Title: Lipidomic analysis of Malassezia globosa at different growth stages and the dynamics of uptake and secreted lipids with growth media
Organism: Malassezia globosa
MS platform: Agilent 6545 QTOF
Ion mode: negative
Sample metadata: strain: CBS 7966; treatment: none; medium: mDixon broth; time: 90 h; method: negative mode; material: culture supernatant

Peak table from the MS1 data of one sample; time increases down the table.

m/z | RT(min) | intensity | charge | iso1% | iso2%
247.025 | 2.97 | 1.0e3 | - | - | -
221.024 | 2.97 | 9.3e2 | - | - | -
798.561 | 2.98 | 9.8e2 | - | - | -
255.234 | 2.98 | 1.0e3 | - | - | -
134.877 | 2.99 | 1.0e3 | - | - | -
797.559 | 3.00 | 1.6e3 | - | - | -
339.328 | 3.00 | 9.6e2 | - | - | -
497.097 | 3.03 | 1.1e3 | - | - | -
369.277 | 3.04 | 1.2e3 | - | - | -
130.997 | 3.05 | 1.5e3 | - | - | -
246.026 | 3.07 | 1.0e3 | - | - | -
113.002 | 3.07 | 9.3e2 | - | - | -
342.266 | 3.08 | 2.0e3 | 1 | 31 | -
854.581 | 3.08 | 1.4e3 | 1 | 70 | 31
433.298 | 3.11 | 9.9e2 | - | - | -
182.988 | 3.11 | 1.4e3 | - | - | -
797.558 | 3.11 | 1.1e3 | - | - | -
176.020 | 3.11 | 1.1e3 | - | - | -
119.025 | 3.15 | 1.0e3 | - | - | -
249.021 | 3.15 | 1.1e3 | - | - | -
257.213 | 3.18 | 1.8e3 | - | - | -
175.003 | 3.18 | 1.0e3 | - | - | -
174.025 | 3.19 | 1.0e3 | - | - | -
133.010 | 3.22 | 2.2e3 | - | - | -
293.179 | 3.23 | 9.6e2 | - | - | -
201.022 | 3.23 | 1.1e3 | - | - | -
157.015 | 3.33 | 1.6e3 | - | - | -
174.828 | 3.33 | 1.4e3 | - | - | -
247.026 | 3.33 | 9.3e2 | - | - | -
291.198 | 3.35 | 2.2e3 | - | - | -
295.229 | 3.37 | 2.2e3 | - | - | -
107.025 | 3.37 | 1.3e3 | - | - | -
220.027 | 3.37 | 9.5e2 | - | - | -
116.025 | 3.39 | 1.4e3 | - | - | -
114.936 | 3.41 | 1.3e3 | - | - | -
375.291 | 3.41 | 1.1e3 | - | - | -
176.018 | 3.42 | 1.0e3 | - | - | -
421.297 | 3.43 | 2.4e3 | - | - | -
219.029 | 3.44 | 1.1e3 | - | - | -
221.024 | 3.46 | 1.0e3 | - | - | -
